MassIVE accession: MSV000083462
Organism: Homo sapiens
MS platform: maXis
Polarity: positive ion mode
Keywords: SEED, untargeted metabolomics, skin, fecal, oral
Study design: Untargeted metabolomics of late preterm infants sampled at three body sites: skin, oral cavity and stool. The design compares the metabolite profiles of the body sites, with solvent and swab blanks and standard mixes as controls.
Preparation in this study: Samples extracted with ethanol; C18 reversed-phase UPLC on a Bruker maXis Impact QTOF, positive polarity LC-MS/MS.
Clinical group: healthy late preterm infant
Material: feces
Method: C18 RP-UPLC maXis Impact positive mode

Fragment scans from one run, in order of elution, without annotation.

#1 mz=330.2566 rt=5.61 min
(149.056,999)
(105.031,282)
(265.126,113)
(247.118,113)
(125.093,103)
(97.100,49)
(150.060,42)
(189.108,40)
(95.083,40)
(81.068,40)
(109.099,40)
(107.084,39)
(229.107,32)
(121.097,30)
(277.212,28)
(161.132,27)
(171.099,27)
(83.084,26)
(149.010,24)
(93.067,24)
(109.059,23)
(266.129,21)

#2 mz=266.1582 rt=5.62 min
(149.008,999)
(247.117,901)
(130.998,867)
(167.018,484)
(229.106,263)
(223.044,234)
(211.095,160)
(112.026,123)
(248.120,117)
(98.974,108)
(112.988,100)
(116.984,74)
(95.082,70)
(121.030,59)
(85.100,54)
(93.019,54)
(132.003,51)
(155.140,50)
(86.974,49)
(100.991,47)
(153.003,42)
(168.023,39)

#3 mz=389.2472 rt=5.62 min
(321.152,999)
(149.009,826)
(223.043,734)
(266.159,632)
(189.092,618)
(265.126,543)
(130.999,450)
(303.141,438)
(167.018,435)
(112.026,412)
(247.116,361)
(155.140,235)
(198.097,198)
(229.106,139)
(229.176,110)
(304.144,104)
(322.151,86)
(95.083,84)
(121.030,79)
(85.100,77)
(211.096,75)
(248.116,62)

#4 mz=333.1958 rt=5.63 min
(149.056,999)
(105.032,278)
(265.126,173)
(333.196,148)
(247.116,112)
(150.059,99)
(229.107,36)
(211.096,34)
(331.182,26)
(266.132,24)
(130.999,23)
(149.011,23)

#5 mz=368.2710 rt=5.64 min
(85.027,999)
(368.271,695)
(144.098,155)
(189.160,121)
(95.084,100)
(109.099,80)
(133.098,75)
(81.068,74)
(163.144,52)
(86.030,50)
(123.114,47)
(207.170,39)
(91.053,34)
(119.082,33)
(265.126,30)
(129.075,29)
(147.114,29)
(157.045,28)
(121.097,25)
(145.100,25)
(151.107,24)
(93.067,24)

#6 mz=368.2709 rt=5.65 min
(85.027,999)
(368.271,583)
(144.099,201)
(189.159,98)
(133.099,71)
(95.083,66)
(81.069,60)
(86.030,55)
(123.115,52)
(109.098,52)
(157.046,44)
(119.083,41)
(123.078,31)
(137.094,31)
(121.098,31)
(147.114,30)
(163.146,30)
(145.101,29)
(107.081,27)
(79.053,27)
(366.133,27)
(207.170,23)

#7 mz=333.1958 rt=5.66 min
(149.056,999)
(105.032,244)
(150.060,126)
(265.125,93)
(247.117,91)
(333.195,73)
(229.106,36)
(131.000,20)

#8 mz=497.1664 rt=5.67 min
(497.166,999)
(233.073,317)
(381.085,262)
(382.089,66)
(234.077,38)
(277.061,25)
(149.056,14)
(129.050,13)
(261.105,12)
(383.091,10)
(305.091,9)
(375.130,9)
(157.082,8)
(105.031,7)

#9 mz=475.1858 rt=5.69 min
(149.056,999)
(163.072,434)
(105.032,198)
(355.161,174)
(149.018,153)
(415.173,127)
(161.031,117)
(257.091,115)
(473.287,112)
(150.058,86)
(159.061,70)
(164.075,69)
(361.115,63)
(299.093,54)
(262.104,47)
(135.114,46)
(429.325,44)
(147.118,43)
(369.183,43)
(233.071,42)
(81.066,42)
(473.236,40)

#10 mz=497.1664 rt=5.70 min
(497.166,999)
(277.062,223)
(233.073,175)
(381.086,155)
(129.050,88)
(375.133,52)
(382.090,39)
(261.102,29)
(278.066,25)
(234.076,17)
(495.282,14)
(163.071,11)
(105.032,10)
(409.114,10)
(376.136,9)
(381.031,9)
(184.070,9)
(317.089,9)
(149.057,7)
(125.093,7)
(494.268,7)
(305.094,7)

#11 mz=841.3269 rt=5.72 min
(841.327,999)
(781.308,322)
(721.289,145)
(782.312,142)
(339.190,79)
(661.269,70)
(279.170,46)
(722.288,37)
(783.311,36)
(340.194,29)
(601.256,29)
(662.264,27)
(221.128,23)
(541.231,23)
(399.205,20)
(481.210,17)
(542.231,16)
(602.257,16)
(280.173,14)
(723.294,13)
(839.316,13)
(131.084,11)

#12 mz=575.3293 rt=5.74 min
(337.096,999)
(261.104,858)
(227.122,534)
(365.127,414)
(189.108,381)
(125.093,315)
(387.229,277)
(338.100,268)
(245.133,235)
(171.098,215)
(335.210,178)
(369.219,173)
(415.221,133)
(262.108,111)
(228.125,95)
(366.132,91)
(397.216,90)
(399.226,87)
(293.205,83)
(557.318,83)
(153.087,82)
(573.292,78)

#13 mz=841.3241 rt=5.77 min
(841.327,999)
(781.307,338)
(782.312,132)
(721.288,129)
(661.267,69)
(722.289,51)
(339.188,40)
(783.314,38)
(437.179,36)
(601.247,32)
(662.269,30)
(481.209,24)
(279.166,23)
(723.293,23)
(119.084,23)
(541.230,20)
(135.077,19)
(525.162,17)
(459.230,16)
(839.301,16)
(525.268,15)
(340.191,15)

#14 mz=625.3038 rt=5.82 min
(622.014,999)
(623.017,253)
(625.305,175)
(539.992,116)
(477.977,47)
(437.203,43)
(558.003,36)
(475.980,28)
(393.961,27)
(455.976,26)
(540.994,20)

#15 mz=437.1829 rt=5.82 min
(437.184,999)
(435.264,289)
(365.156,187)
(229.069,103)
(369.182,93)
(435.228,87)
(247.080,81)
(351.173,73)
(218.148,58)
(371.205,49)
(215.022,48)
(269.135,48)
(81.067,47)
(107.081,44)
(285.061,43)
(149.057,43)
(353.190,40)
(197.008,39)
(370.187,39)
(283.075,39)

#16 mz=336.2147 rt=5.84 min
(336.215,999)
(294.238,573)
(105.033,571)
(149.058,431)
(215.018,356)
(133.095,281)
(91.051,275)
(247.077,236)
(276.228,234)
(229.070,219)
(248.082,215)
(135.078,205)
(195.094,190)
(295.238,188)
(149.009,173)
(150.059,168)
(106.034,163)
(151.061,163)
(121.095,159)
(105.067,151)
(179.000,151)
(211.055,149)

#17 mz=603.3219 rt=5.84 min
(227.122,999)
(397.214,462)
(415.224,455)
(189.108,401)
(125.093,318)
(365.127,302)
(277.210,228)
(171.096,205)
(153.087,163)
(416.227,162)
(245.133,139)
(228.127,137)
(295.220,136)
(585.311,135)
(261.103,122)
(335.209,112)
(97.100,110)
(603.327,105)
(379.203,104)
(398.214,98)
(601.339,91)
(291.186,86)

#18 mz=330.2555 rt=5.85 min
(149.056,999)
(105.032,257)
(247.079,146)
(109.099,104)
(95.084,102)
(81.068,83)
(229.069,78)
(285.093,62)
(131.082,55)
(119.083,55)
(121.099,54)
(139.108,54)
(133.098,52)
(105.066,52)
(93.068,49)
(107.082,47)
(150.059,43)
(91.051,42)
(277.210,40)
(95.047,39)
(231.084,38)
(155.102,37)

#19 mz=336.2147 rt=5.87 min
(336.213,999)
(294.233,496)
(105.032,490)
(149.055,318)
(215.017,240)
(163.072,227)
(276.230,210)
(150.061,195)
(121.061,144)
(93.066,141)
(147.114,137)
(197.010,130)
(243.083,123)
(285.061,114)
(151.063,113)
(217.070,110)
(261.098,105)
(111.042,102)
(151.009,101)
(107.082,98)
(259.076,98)
(135.115,97)

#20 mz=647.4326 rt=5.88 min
(335.211,999)
(337.096,544)
(336.213,198)
(337.225,107)
(338.099,74)
(355.171,39)
(333.197,24)
(149.055,22)

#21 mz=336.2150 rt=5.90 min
(336.214,999)
(294.235,831)
(105.031,526)
(149.056,513)
(215.017,481)
(247.079,286)
(150.060,254)
(334.197,235)
(145.098,221)
(119.082,218)
(131.084,214)
(95.083,199)
(285.058,199)
(121.059,187)
(149.093,180)
(147.076,176)
(154.119,176)
(135.076,174)
(287.109,167)
(151.005,163)
(107.048,159)
(93.068,157)

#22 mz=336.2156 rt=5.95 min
(336.213,999)
(105.030,322)
(294.233,298)
(119.082,204)
(247.079,204)
(229.069,191)
(276.225,191)
(93.068,181)
(215.015,179)
(149.060,176)
(321.154,168)
(121.099,166)
(123.078,165)
(147.077,161)
(133.065,155)
(334.200,155)
(150.062,151)
(165.084,143)
(81.070,142)
(230.073,137)
(154.117,127)
(107.081,125)

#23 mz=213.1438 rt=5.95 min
(105.031,999)
(149.056,517)
(95.048,170)
(81.069,145)
(77.037,92)
(79.054,65)
(106.038,65)
(189.040,65)
(91.053,61)
(150.060,55)
(131.080,45)

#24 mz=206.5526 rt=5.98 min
(105.032,999)
(197.008,684)
(178.997,538)
(95.047,224)
(160.988,208)
(150.981,136)
(77.037,108)
(106.041,63)
(117.002,59)
(198.009,58)
(168.990,47)

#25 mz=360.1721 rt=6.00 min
(149.056,999)
(105.031,376)
(163.072,243)
(107.047,146)
(133.099,120)
(95.084,110)
(121.027,107)
(91.053,99)
(217.141,96)
(111.043,94)
(129.068,91)
(107.083,87)
(150.060,86)
(105.069,79)
(131.083,76)
(93.069,73)
(79.053,73)
(117.067,71)
(145.099,65)
(201.145,63)
(125.093,62)
(164.076,60)

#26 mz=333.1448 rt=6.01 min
(149.056,999)
(105.031,312)
(150.060,110)
(215.018,56)
(197.008,35)
(106.035,25)
(178.998,23)

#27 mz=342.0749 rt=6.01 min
(105.031,999)
(149.056,646)
(150.980,175)
(238.995,170)
(212.979,162)
(283.020,150)
(163.071,143)
(195.006,102)
(168.992,96)
(95.048,69)
(106.034,64)
(150.059,60)
(230.990,59)
(265.008,52)
(220.986,45)
(176.996,41)
(77.038,38)
(239.996,27)
(194.969,27)
(132.971,26)
(257.004,26)
(151.985,25)

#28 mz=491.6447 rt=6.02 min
(334.089,999)
(149.056,622)
(105.031,399)
(475.096,291)
(371.072,131)
(335.092,121)
(215.018,108)
(285.058,91)
(389.082,88)
(476.099,80)
(197.008,68)
(267.047,64)
(150.059,63)
(178.997,41)
(345.056,34)
(106.034,31)
(372.075,29)
(273.072,28)
(336.087,23)

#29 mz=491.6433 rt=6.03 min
(334.088,999)
(149.056,626)
(105.031,410)
(475.094,289)
(371.071,134)
(335.091,125)
(215.017,106)
(285.058,94)
(389.081,89)
(476.098,88)
(197.008,74)
(150.059,70)
(267.047,63)
(178.997,39)
(106.034,34)
(345.056,31)
(273.070,26)
(372.075,26)
(336.085,22)
(390.084,20)

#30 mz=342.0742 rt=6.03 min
(105.031,999)
(149.056,696)
(238.994,222)
(212.980,214)
(283.019,198)
(150.980,176)
(163.071,174)
(195.005,109)
(168.991,90)
(95.047,83)
(106.035,80)
(150.059,74)
(230.990,59)
(265.008,50)
(220.984,48)
(176.994,33)
(239.997,33)
(257.004,31)
(194.969,28)
(77.038,26)
(284.022,23)
(132.970,23)

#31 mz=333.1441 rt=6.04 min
(149.056,999)
(105.031,346)
(150.059,109)
(215.017,99)
(197.007,63)
(178.997,35)
(106.034,26)

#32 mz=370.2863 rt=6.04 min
(149.057,999)
(85.026,870)
(370.285,505)
(105.031,341)
(144.097,199)
(107.084,138)
(135.113,96)
(86.033,84)
(95.083,83)
(311.214,78)
(191.176,72)
(125.091,61)
(97.101,61)
(93.069,56)
(109.098,55)
(83.080,50)
(79.053,49)
(189.108,48)
(119.082,44)
(97.063,43)
(121.096,43)
(282.165,42)

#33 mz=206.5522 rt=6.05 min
(105.033,999)
(197.007,612)
(178.996,448)
(160.988,259)
(95.046,249)
(77.036,162)
(150.980,83)
(117.000,65)
(202.010,62)
(106.033,58)
(56.965,48)
(165.989,47)
(198.009,42)
(168.992,35)

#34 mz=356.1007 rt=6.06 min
(149.056,999)
(105.031,492)
(215.018,143)
(197.007,74)
(311.074,57)
(178.997,49)
(285.058,41)
(267.047,36)
(150.058,29)
(95.048,28)

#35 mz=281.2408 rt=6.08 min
(95.084,999)
(109.099,553)
(81.068,478)
(133.099,459)
(215.017,428)
(107.083,399)
(123.115,374)
(147.113,367)
(197.007,353)
(83.085,313)
(93.069,307)
(97.099,307)
(119.083,301)
(105.031,289)
(178.997,286)
(121.098,278)
(135.114,265)
(137.129,220)
(105.068,219)
(79.053,210)
(161.129,193)
(91.052,186)

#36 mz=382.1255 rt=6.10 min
(382.123,999)
(149.056,482)
(265.125,327)
(247.118,293)
(373.218,262)
(105.032,261)
(355.205,137)
(229.105,132)
(248.121,118)
(165.085,109)
(211.092,100)
(197.007,97)
(199.126,91)
(333.153,91)
(285.058,85)
(245.065,76)
(215.016,68)
(358.243,65)
(209.036,62)
(357.241,61)
(149.126,59)
(263.074,54)

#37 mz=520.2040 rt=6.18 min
(149.056,999)
(184.069,791)
(105.031,106)
(150.059,84)
(193.081,74)
(185.072,43)
(337.120,42)
(99.042,33)
(124.996,29)

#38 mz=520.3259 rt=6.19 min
(184.069,999)
(149.056,323)
(185.071,81)
(124.996,51)
(105.031,37)
(150.060,35)
(86.094,22)

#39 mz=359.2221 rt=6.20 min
(188.066,999)
(159.089,455)
(163.071,346)
(146.056,293)
(105.031,274)
(149.056,104)
(189.069,101)
(144.076,80)
(205.093,74)
(355.208,62)
(147.060,52)
(130.062,48)
(118.062,46)
(145.097,39)
(160.084,39)
(164.073,39)
(79.053,37)
(132.075,36)
(170.056,36)
(235.085,36)
(95.084,35)
(337.201,35)

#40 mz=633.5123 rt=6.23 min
(299.250,999)
(337.096,787)
(281.240,686)
(339.241,628)
(263.229,384)
(337.226,253)
(253.245,252)
(279.225,227)
(149.056,221)
(141.124,190)
(245.218,182)
(300.252,178)
(155.140,174)
(282.245,149)
(340.245,127)
(338.100,127)
(317.199,119)
(297.236,115)
(235.236,114)
(165.123,108)
(293.202,102)
(321.194,98)

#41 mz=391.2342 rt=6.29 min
(391.234,999)
(149.056,78)
(367.167,72)
(349.162,31)

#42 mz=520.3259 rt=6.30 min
(184.068,999)
(104.104,228)
(520.327,203)
(185.072,65)
(124.996,59)
(502.316,48)
(86.094,42)
(258.103,35)
(337.265,25)

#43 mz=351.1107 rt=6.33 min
(351.112,999)
(133.100,104)
(93.067,92)
(147.113,73)
(81.066,72)
(151.106,68)
(121.099,64)
(316.986,60)
(79.052,59)
(245.065,58)
(109.098,53)
(349.158,53)
(95.081,52)
(107.083,52)
(207.098,51)

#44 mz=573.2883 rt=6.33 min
(313.265,999)
(314.268,195)
(155.007,153)
(337.096,116)
(261.102,106)
(98.981,45)
(261.031,34)
(239.232,34)
(173.015,31)
(365.126,28)
(315.273,20)

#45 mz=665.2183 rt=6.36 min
(351.111,999)
(337.095,697)
(352.115,227)
(338.099,122)
(367.170,37)
(333.195,32)
(353.118,31)
(371.199,27)
(663.413,23)

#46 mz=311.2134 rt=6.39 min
(193.117,999)
(149.055,319)
(105.030,153)
(194.121,136)
(123.041,126)
(179.101,58)
(133.097,46)
(109.099,45)
(105.065,40)
(95.083,34)
(135.112,33)
(151.108,33)
(107.084,30)
(111.042,30)
(81.067,27)
(293.203,25)
(121.098,24)
(145.097,23)
(93.068,21)
(131.081,21)
(180.110,20)

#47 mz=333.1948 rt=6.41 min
(149.056,999)
(333.194,319)
(105.031,307)
(150.060,93)
(331.181,54)
(106.032,30)
(149.013,20)

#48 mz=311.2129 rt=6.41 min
(193.117,999)
(149.056,743)
(165.087,489)
(105.031,411)
(151.109,162)
(194.121,149)
(125.093,145)
(81.068,121)
(107.045,107)
(107.082,107)
(123.039,105)
(109.099,102)
(179.101,100)
(137.093,80)
(93.068,80)
(121.098,75)
(95.083,74)
(135.077,71)
(95.047,67)
(131.081,67)
(149.093,67)
(133.098,67)

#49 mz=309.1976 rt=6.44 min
(165.087,999)
(193.117,195)
(179.102,101)
(166.090,91)
(263.193,67)
(151.109,59)
(245.183,36)
(291.188,35)
(123.041,34)
(135.077,34)
(149.055,34)
(123.077,29)
(194.120,29)
(177.123,26)
(165.122,25)
(179.136,24)
(107.082,23)

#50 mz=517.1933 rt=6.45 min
(149.056,999)
(105.031,114)
(150.059,104)
(193.079,51)
(113.057,31)
(233.071,25)

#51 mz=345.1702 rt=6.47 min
(105.030,999)
(163.071,962)
(345.170,307)
(164.073,107)
(289.109,105)
(106.035,86)
(149.058,44)
(149.092,37)
(159.114,36)
(215.018,31)

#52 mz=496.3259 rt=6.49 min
(184.068,999)
(104.104,246)
(496.327,197)
(124.996,73)
(185.071,73)
(86.094,54)
(313.266,51)
(478.316,42)
(258.102,28)

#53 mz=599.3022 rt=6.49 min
(339.280,999)
(340.284,251)
(155.006,149)
(265.246,52)
(98.982,50)
(261.029,33)
(335.063,31)
(173.017,30)
(341.287,29)
(247.236,24)

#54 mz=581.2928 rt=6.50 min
(155.006,999)
(339.279,333)
(265.245,201)
(579.336,152)
(98.981,136)
(340.282,95)
(135.113,77)
(247.235,72)
(317.053,71)
(95.082,64)
(121.098,58)
(104.104,58)
(109.099,45)
(267.148,41)
(156.009,39)
(337.094,38)
(578.325,34)
(285.115,34)
(424.696,33)
(266.249,29)
(184.070,27)
(303.124,27)

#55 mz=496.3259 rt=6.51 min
(184.068,999)
(104.104,231)
(496.326,169)
(124.997,73)
(185.072,64)
(86.095,55)
(313.264,48)
(478.316,37)
(258.102,27)

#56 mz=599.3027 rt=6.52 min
(339.280,999)
(340.283,248)
(155.006,155)
(265.246,64)
(98.981,49)
(173.016,38)
(341.288,30)
(335.064,30)
(261.030,27)
(247.236,24)
(95.083,23)
(121.099,20)

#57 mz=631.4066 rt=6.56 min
(353.190,999)
(335.180,978)
(336.184,204)
(337.225,195)
(317.170,180)
(354.193,167)
(365.126,145)
(333.194,141)
(337.095,119)
(371.199,53)
(595.384,49)
(338.230,43)
(318.174,36)
(355.193,29)
(334.196,29)
(357.185,22)
(338.095,21)
(358.195,20)

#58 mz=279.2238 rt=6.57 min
(95.083,999)
(81.068,970)
(67.053,381)
(109.098,350)
(79.053,258)
(93.068,231)
(131.081,177)
(107.083,156)
(121.098,141)
(135.113,123)
(149.129,111)
(91.051,107)
(137.129,104)
(133.097,98)
(145.097,96)
(123.113,91)
(159.113,84)
(105.067,80)
(173.128,79)
(119.082,63)
(147.113,62)
(96.086,55)

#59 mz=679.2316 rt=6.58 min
(337.095,999)
(365.125,624)
(338.098,196)
(366.129,154)
(335.181,148)
(353.189,132)
(333.194,93)
(659.307,78)
(677.317,77)
(334.197,72)
(339.100,28)
(354.194,27)
(336.182,26)
(660.310,25)
(367.133,24)
(317.169,21)

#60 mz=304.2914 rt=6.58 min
(212.232,999)
(304.291,840)
(91.052,819)
(213.235,110)
(92.055,60)

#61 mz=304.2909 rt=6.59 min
(91.052,999)
(212.231,965)
(304.291,757)
(213.235,130)
(92.056,81)

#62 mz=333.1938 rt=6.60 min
(149.056,999)
(105.030,337)
(150.059,145)
(215.017,51)
(106.034,51)
(333.192,47)
(197.006,34)
(315.181,23)

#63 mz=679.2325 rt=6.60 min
(337.095,999)
(365.125,777)
(338.098,205)
(366.129,199)
(335.209,134)
(333.194,81)
(334.198,75)
(353.188,53)
(659.305,32)
(339.102,31)
(677.318,29)
(367.132,27)
(336.214,24)
